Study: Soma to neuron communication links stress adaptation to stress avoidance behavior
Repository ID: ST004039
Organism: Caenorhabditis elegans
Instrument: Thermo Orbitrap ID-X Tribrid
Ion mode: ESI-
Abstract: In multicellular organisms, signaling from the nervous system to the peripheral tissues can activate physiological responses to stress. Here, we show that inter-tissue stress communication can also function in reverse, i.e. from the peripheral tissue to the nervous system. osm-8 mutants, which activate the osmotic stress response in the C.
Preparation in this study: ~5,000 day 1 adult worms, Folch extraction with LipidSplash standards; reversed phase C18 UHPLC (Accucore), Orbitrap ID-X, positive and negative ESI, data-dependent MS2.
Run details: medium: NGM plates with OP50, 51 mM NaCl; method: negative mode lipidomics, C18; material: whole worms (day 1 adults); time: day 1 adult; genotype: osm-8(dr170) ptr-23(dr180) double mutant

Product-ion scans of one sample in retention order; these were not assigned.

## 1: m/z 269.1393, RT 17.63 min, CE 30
-----
(72.9931,100)
(269.1396,72)
-----

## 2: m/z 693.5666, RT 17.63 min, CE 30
-----
(150.5318,100)
(264.9892,94)
-----

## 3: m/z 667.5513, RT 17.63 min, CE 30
-----
(113.8548,15)
(163.0616,22)
(241.2182,29)
(253.2173,15)
(255.2342,28)
(283.2654,28)
(337.3511,29)
(382.3687,19)
(383.3541,100)
(426.3950,52)
(438.3965,51)
(607.5865,41)
-----

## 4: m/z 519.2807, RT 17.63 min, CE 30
-----
(59.0139,100)
(93.5140,34)
(129.1537,32)
(133.4939,33)
(376.9598,42)
-----

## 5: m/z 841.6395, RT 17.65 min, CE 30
-----
(107.7471,58)
(121.1607,67)
(173.0442,54)
(309.2827,100)
(351.4962,58)
-----

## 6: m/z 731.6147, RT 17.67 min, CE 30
-----
(95.0144,18)
(204.0445,20)
(269.2482,26)
(281.2479,100)
(282.2513,92)
(496.8036,24)
(671.6278,94)
-----

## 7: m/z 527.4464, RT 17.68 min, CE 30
-----
(58.9851,4)
(59.0139,9)
(61.9883,5)
(87.0090,5)
(98.0590,4)
(102.0988,4)
(102.8563,5)
(121.0296,6)
(527.4470,100)
-----

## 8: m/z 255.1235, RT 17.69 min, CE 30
-----
(255.0860,1)
(255.1618,1)
(255.1971,9)
(255.2325,100)
(255.2592,2)
-----

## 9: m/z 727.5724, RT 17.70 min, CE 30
-----
(163.0623,4)
(255.2341,9)
(281.2490,12)
(283.2649,10)
(337.3487,5)
(382.3719,3)
(383.3552,11)
(426.3972,8)
(668.6199,100)
(668.7636,4)
-----

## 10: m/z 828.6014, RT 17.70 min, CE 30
-----
(89.0244,27)
(100.9334,100)
(101.0238,24)
(102.0279,6)
(113.0249,14)
(119.0346,20)
(158.9753,81)
(159.0667,8)
(423.4039,7)
(647.6159,25)
(648.6192,26)
(664.6199,5)
(665.6304,12)
(666.6337,12)
-----

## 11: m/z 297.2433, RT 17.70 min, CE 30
-----
(272.9147,4)
(297.2430,100)
-----

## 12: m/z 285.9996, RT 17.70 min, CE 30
-----
(59.0137,100)
(149.1470,17)
(160.9223,17)
(225.9789,18)
-----

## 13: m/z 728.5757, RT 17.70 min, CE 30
-----
(121.0296,7)
(281.2488,10)
(383.3532,16)
(426.3946,10)
(438.3951,7)
(668.6197,100)
(669.6234,13)
-----

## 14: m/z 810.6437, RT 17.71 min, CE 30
-----
(100.9338,23)
(101.9342,24)
(105.0870,17)
(141.0166,100)
(232.9989,17)
(280.8092,19)
(348.7717,22)
(418.1053,17)
-----

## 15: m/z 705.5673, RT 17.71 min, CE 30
-----
(219.0834,19)
(231.4778,17)
(283.4792,17)
(523.1685,22)
(669.6172,100)
-----

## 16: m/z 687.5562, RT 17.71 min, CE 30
-----
(72.4983,59)
(119.2892,58)
(126.3949,59)
(134.4946,56)
(158.9762,75)
(202.3631,71)
(626.6042,100)
(627.6085,67)
-----

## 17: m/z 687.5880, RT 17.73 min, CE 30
-----
(78.9198,79)
(80.5071,76)
(651.5311,100)
-----

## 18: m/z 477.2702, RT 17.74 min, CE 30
-----
(59.0139,100)
(62.9510,28)
(97.0661,41)
(113.0608,38)
(291.7770,38)
(424.0489,28)
-----

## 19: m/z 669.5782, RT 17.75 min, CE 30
-----
(223.2085,5)
(224.2116,5)
(338.3474,6)
(339.3469,5)
(364.3582,8)
(365.3617,18)
(366.3626,20)
(367.3688,10)
(384.3584,5)
(577.5676,11)
(579.5828,11)
(607.5883,9)
(608.5900,35)
(609.5923,100)
-----

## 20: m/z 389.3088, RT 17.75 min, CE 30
-----
(59.0138,100)
-----

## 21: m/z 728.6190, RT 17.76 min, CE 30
-----
(121.0293,100)
(281.2485,7)
(668.6217,4)
-----

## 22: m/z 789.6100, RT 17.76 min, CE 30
-----
(157.1795,30)
(257.1403,100)
(267.2356,69)
(275.1487,39)
(281.2495,76)
(282.2513,70)
(525.3822,36)
(539.3922,36)
(655.7385,32)
-----

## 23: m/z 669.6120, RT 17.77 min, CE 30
-----
(223.2063,4)
(224.2116,4)
(249.2228,4)
(338.3452,5)
(364.3600,6)
(365.3627,18)
(366.3652,16)
(367.3685,5)
(577.5699,6)
(579.5815,8)
(607.5905,13)
(608.5884,22)
(609.5922,100)
(610.5941,5)
-----

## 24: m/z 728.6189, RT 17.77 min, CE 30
-----
(121.0293,100)
(122.0327,18)
(281.2480,9)
(282.2519,4)
(283.2658,6)
-----

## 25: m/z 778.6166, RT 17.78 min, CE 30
-----
(127.0769,5)
(141.0168,100)
(171.1030,5)
(636.5940,4)
-----

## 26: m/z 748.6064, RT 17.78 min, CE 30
-----
(87.2951,5)
(100.7528,6)
(141.0169,100)
(157.7763,6)
(200.3147,5)
(206.3899,6)
(250.5538,5)
(289.3042,7)
(559.7778,5)
-----

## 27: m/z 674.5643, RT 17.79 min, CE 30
-----
(110.4780,26)
(146.4982,24)
(170.2733,25)
(372.5120,26)
(636.5928,100)
(638.5980,28)
-----

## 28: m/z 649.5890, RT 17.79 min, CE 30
-----
(156.8809,49)
(184.6260,53)
(233.7135,52)
(271.5896,54)
(606.5859,100)
-----

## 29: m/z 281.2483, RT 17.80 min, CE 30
-----
(281.1406,1)
(281.1828,1)
(281.2485,100)
(281.3303,1)
-----

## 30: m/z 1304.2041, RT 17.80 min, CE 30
-----
(259.2628,9)
(431.3958,9)
(491.3011,9)
(557.8666,11)
(636.5929,83)
(637.5948,100)
(638.5994,10)
-----

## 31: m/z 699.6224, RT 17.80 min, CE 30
-----
(253.2163,8)
(254.2210,6)
(354.3454,4)
(395.3726,3)
(396.3826,10)
(397.3877,11)
(408.3844,6)
(409.3893,11)
(603.5894,4)
(621.5891,4)
(637.5944,7)
(638.6010,16)
(639.6066,100)
(640.6107,8)
-----

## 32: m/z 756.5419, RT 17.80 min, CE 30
-----
(119.0349,5)
(140.0125,3)
(148.9523,14)
(281.2484,100)
(282.2528,4)
(295.2638,17)
(309.2801,39)
(464.3171,4)
(474.3355,3)
(492.3455,8)
-----

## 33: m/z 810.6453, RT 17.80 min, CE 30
-----
(114.9695,5)
(123.0137,4)
(129.0556,5)
(141.0169,6)
(173.0453,100)
(173.0825,12)
(186.9796,4)
(281.2477,6)
(360.8647,4)
-----

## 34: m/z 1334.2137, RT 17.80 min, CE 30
-----
(226.8369,9)
(636.5914,93)
(637.5972,100)
(638.6016,15)
-----

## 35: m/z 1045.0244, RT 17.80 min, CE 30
-----
(156.9734,3)
(338.3433,3)
(437.4366,100)
(438.4398,8)
(606.5840,7)
(615.2581,3)
(691.5458,4)
(798.7928,4)
-----

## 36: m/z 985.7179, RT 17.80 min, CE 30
-----
(141.0168,100)
(168.0433,16)
(520.5027,9)
(521.4212,9)
(687.5267,10)
(829.6828,46)
-----

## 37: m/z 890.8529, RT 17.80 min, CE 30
-----
(168.0437,13)
(184.9485,4)
(209.1548,9)
(283.2252,3)
(283.2639,100)
(284.2671,4)
(376.2260,4)
(481.8065,4)
(606.5879,13)
(702.5223,4)
(789.9252,4)
(816.6677,16)
(817.6821,15)
-----

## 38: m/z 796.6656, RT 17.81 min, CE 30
-----
(97.0658,7)
(100.9334,100)
(101.0241,4)
(101.9337,4)
(158.9753,73)
(159.0658,9)
(159.9767,3)
-----

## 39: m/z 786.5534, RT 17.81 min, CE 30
-----
(140.0120,7)
(148.9524,42)
(196.0388,5)
(253.2175,7)
(267.2333,13)
(281.2484,100)
(282.2526,4)
(295.2643,41)
(311.2942,16)
(325.3110,37)
(339.3251,5)
-----

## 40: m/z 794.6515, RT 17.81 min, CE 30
-----
(98.9393,65)
(107.0003,15)
(113.0612,21)
(143.0720,41)
(156.9816,62)
(157.0503,100)
(187.0607,22)
(322.1865,14)
(397.2108,15)
(437.4149,16)
(659.6428,15)
(734.4463,16)
-----

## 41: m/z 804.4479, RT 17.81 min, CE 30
-----
(94.0999,72)
(121.0862,100)
(261.9274,88)
(298.7241,72)
(381.2167,76)
(408.9857,73)
(428.8304,85)
(442.1182,86)
(558.4943,80)
(569.1595,72)
(668.2004,74)
(675.0580,73)
(708.4988,76)
(787.7087,75)
-----

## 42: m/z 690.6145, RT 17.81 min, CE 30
-----
(83.0247,100)
(165.2168,20)
(519.5413,22)
(650.5389,22)
-----

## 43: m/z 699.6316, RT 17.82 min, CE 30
-----
(253.2161,5)
(254.2204,4)
(324.3391,5)
(353.3507,3)
(354.3461,3)
(396.3829,8)
(397.3885,12)
(408.3815,5)
(409.3895,8)
(637.5953,7)
(638.6036,21)
(639.6068,100)
-----

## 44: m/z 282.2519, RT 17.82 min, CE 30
-----
(61.5103,8)
(67.2287,8)
(71.0423,7)
(94.6063,10)
(127.0187,9)
(173.3358,9)
(282.2519,100)
-----

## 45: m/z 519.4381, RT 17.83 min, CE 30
-----
(59.0136,30)
(181.0054,15)
(437.4388,100)
(519.4356,21)
-----

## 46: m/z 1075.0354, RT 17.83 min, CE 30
-----
(224.1119,19)
(636.5876,100)
-----

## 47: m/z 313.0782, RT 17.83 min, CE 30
-----
(59.0139,36)
(69.9688,12)
(91.0219,100)
(291.0777,10)
-----

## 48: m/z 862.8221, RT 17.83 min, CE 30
-----
(168.0428,28)
(255.2319,35)
(439.1059,5)
(554.4540,5)
(555.0722,6)
(788.6719,100)
(789.6709,11)
-----

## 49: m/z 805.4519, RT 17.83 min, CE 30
-----
(192.8166,62)
(346.3435,53)
(548.6229,57)
(745.5283,100)
-----

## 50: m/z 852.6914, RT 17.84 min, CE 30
-----
(144.5458,28)
(200.1566,21)
(215.0932,100)
(264.5027,21)
(282.5819,21)
(518.3459,22)
-----

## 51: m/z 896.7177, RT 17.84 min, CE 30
-----
(122.2108,100)
(130.3802,89)
(384.6180,77)
(626.6489,80)
-----

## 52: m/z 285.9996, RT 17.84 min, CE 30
-----
(59.0138,100)
(92.9401,17)
-----

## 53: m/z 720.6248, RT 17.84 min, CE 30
-----
(83.0252,30)
(112.9856,100)
(119.0888,9)
(346.1654,9)
(626.0222,8)
(691.9194,8)
-----

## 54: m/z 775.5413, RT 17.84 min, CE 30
-----
(126.8909,64)
(220.5710,67)
(491.3129,67)
(715.5801,100)
-----

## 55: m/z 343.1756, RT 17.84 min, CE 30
-----
(59.0139,100)
(63.9345,34)
(87.0091,58)
(271.9933,34)
(277.7836,32)
-----

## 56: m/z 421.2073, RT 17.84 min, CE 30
-----
(57.0345,91)
(124.3608,100)
(151.3200,72)
-----

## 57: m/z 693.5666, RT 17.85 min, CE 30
-----
(86.7891,61)
(102.7929,64)
(274.1434,62)
(633.5927,100)
-----

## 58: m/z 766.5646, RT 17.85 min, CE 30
-----
(96.9606,15)
(100.9334,100)
(129.0199,5)
(129.0552,10)
(158.9755,74)
(159.0670,8)
(275.1970,5)
(343.0835,5)
-----

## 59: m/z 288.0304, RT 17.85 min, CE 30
-----
(59.0138,100)
(185.9627,6)
(203.9729,13)
(227.9731,16)
(228.9814,5)
-----

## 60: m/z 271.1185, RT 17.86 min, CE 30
-----
(149.1628,29)
(167.9971,29)
(183.1031,36)
(227.1303,32)
(271.1207,100)
-----

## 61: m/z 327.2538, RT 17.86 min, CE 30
-----
(57.9824,31)
(58.9002,34)
(59.0139,69)
(155.0461,28)
(167.2084,29)
(327.2560,100)
-----

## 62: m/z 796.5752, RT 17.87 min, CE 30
-----
(100.9335,100)
(127.0016,47)
(127.0405,27)
(158.9756,62)
(159.0663,13)
(262.8735,10)
(428.9774,10)
(579.3198,12)
(628.8901,11)
(668.6208,23)
-----

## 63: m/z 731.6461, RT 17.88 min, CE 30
-----
(100.9342,4)
(182.0049,4)
(281.2498,10)
(282.2540,5)
(383.3559,6)
(384.3615,4)
(385.3585,7)
(386.3633,5)
(428.4013,8)
(440.4043,6)
(600.7593,4)
(669.6245,13)
(670.6284,26)
(671.6299,100)
-----

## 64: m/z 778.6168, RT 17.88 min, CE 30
-----
(141.0175,100)
(237.1254,38)
(462.5375,42)
(487.3629,37)
(688.5296,67)
-----

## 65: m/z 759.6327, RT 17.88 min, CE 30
-----
(89.0243,10)
(281.2493,28)
(282.2522,22)
(295.2641,22)
(296.2680,17)
(309.2797,100)
(309.3238,5)
(310.2832,82)
(449.3231,5)
(466.3307,6)
(467.3346,8)
(637.5903,4)
(668.6173,5)
(669.6205,6)
-----

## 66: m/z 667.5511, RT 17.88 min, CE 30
-----
(241.2172,19)
(253.2173,26)
(270.2448,15)
(337.3476,32)
(365.3428,8)
(382.3690,23)
(383.3529,100)
(408.3855,12)
(424.3801,6)
(426.3951,67)
(438.3951,46)
(607.5864,24)
(632.5990,8)
(650.6058,10)
-----

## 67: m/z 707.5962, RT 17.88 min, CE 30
-----
(100.9340,15)
(158.9765,15)
(669.6229,100)
(671.6364,15)
-----

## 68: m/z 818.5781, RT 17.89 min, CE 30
-----
(148.9524,100)
(301.9484,3)
(359.9795,3)
-----

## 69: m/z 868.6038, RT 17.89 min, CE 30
-----
(140.0120,4)
(146.8759,3)
(199.0604,5)
(267.2329,100)
(268.2375,5)
(281.2495,6)
(295.2639,67)
(295.3015,5)
(311.2962,19)
(339.3264,30)
(536.3742,5)
(668.6198,3)
(786.5995,43)
(787.6022,8)
-----

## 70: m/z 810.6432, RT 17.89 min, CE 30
-----
(99.0456,13)
(113.0164,9)
(141.0172,42)
(143.0354,37)
(159.1800,9)
(262.2397,9)
(281.2488,19)
(307.2636,100)
(325.3116,31)
(668.6239,14)
(670.6259,17)
(712.1938,9)
-----

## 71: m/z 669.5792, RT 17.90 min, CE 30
-----
(241.2169,26)
(242.2204,15)
(253.2172,23)
(254.2202,16)
(337.3475,31)
(338.3512,33)
(382.3687,15)
(383.3534,82)
(384.3562,100)
(426.3951,45)
(427.3983,74)
(438.3952,32)
(439.3984,57)
(651.6108,18)
-----

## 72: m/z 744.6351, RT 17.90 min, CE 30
-----
(99.0466,12)
(123.8521,16)
(281.2504,54)
(295.2650,98)
(367.9910,16)
(413.4221,14)
(605.3935,15)
(668.6190,100)
-----

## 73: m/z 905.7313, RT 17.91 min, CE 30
-----
(168.0430,33)
(830.6814,6)
(831.6921,100)
(832.6935,12)
-----

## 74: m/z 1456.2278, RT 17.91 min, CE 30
-----
(267.2324,100)
(293.0362,10)
(295.2654,24)
(339.3279,43)
(786.5995,59)
(787.6142,10)
(918.9319,12)
-----

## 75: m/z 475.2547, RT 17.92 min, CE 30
-----
(59.0139,93)
(80.9170,27)
(96.0662,29)
(244.9774,100)
-----

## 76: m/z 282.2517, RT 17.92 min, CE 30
-----
(61.2441,8)
(92.2883,7)
(119.2623,8)
(123.6339,7)
(201.0265,10)
(282.2522,100)
-----

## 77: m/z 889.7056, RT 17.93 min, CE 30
-----
(113.0236,18)
(168.0440,54)
(466.3578,19)
(815.6646,65)
(829.6839,100)
-----

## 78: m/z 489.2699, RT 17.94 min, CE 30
-----
(59.0138,100)
(61.9884,42)
(83.1085,32)
(87.0090,47)
(115.8945,35)
-----

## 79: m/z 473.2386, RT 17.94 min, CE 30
-----
(59.0137,100)
(82.1187,19)
(87.0089,23)
(286.0308,21)
-----

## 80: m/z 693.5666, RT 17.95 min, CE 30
-----
(90.3675,100)
(138.4208,95)
(164.9983,93)
-----

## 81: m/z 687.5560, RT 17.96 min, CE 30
-----
(100.9329,85)
(103.1012,100)
(263.2061,80)
(451.3159,79)
(451.7510,81)
(641.9191,100)
-----

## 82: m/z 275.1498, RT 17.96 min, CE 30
-----
(59.0139,79)
(87.0089,54)
(143.0713,34)
(275.1524,100)
-----

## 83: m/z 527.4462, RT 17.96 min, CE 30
-----
(59.0139,7)
(61.9883,6)
(87.0088,6)
(163.0495,6)
(214.0029,5)
(527.4471,100)
-----

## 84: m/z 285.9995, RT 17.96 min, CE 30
-----
(59.0138,100)
(225.9807,19)
-----

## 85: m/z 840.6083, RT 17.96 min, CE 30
-----
(281.2481,100)
(295.2654,36)
(309.2796,50)
(494.3603,12)
(709.1234,10)
(758.6071,53)
(828.1183,11)
-----

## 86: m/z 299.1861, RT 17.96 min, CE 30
-----
(59.0138,95)
(217.0035,100)
(235.1005,21)
(299.1900,65)
-----

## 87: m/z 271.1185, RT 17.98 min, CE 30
-----
(59.0138,47)
(87.0087,39)
(102.8822,23)
(167.0888,26)
(227.1288,38)
(271.1205,100)
-----

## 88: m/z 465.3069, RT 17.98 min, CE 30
-----
(59.0138,100)
(61.9885,13)
(137.0947,8)
(363.7566,8)
(405.2887,35)
(453.4065,7)
(462.6938,8)
-----

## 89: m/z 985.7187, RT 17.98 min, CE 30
-----
(141.0168,100)
(168.0430,12)
(329.6749,3)
(758.6097,6)
(829.6805,41)
(830.6882,8)
-----

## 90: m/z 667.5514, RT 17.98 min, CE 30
-----
(75.0359,14)
(141.9199,14)
(199.8654,14)
(253.2173,20)
(364.3592,19)
(383.3548,30)
(462.8811,14)
(606.5853,17)
(607.5879,100)
(608.5978,41)
-----

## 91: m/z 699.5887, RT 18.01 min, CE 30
-----
(85.9887,63)
(91.0838,70)
(293.9817,77)
(639.6046,100)
-----
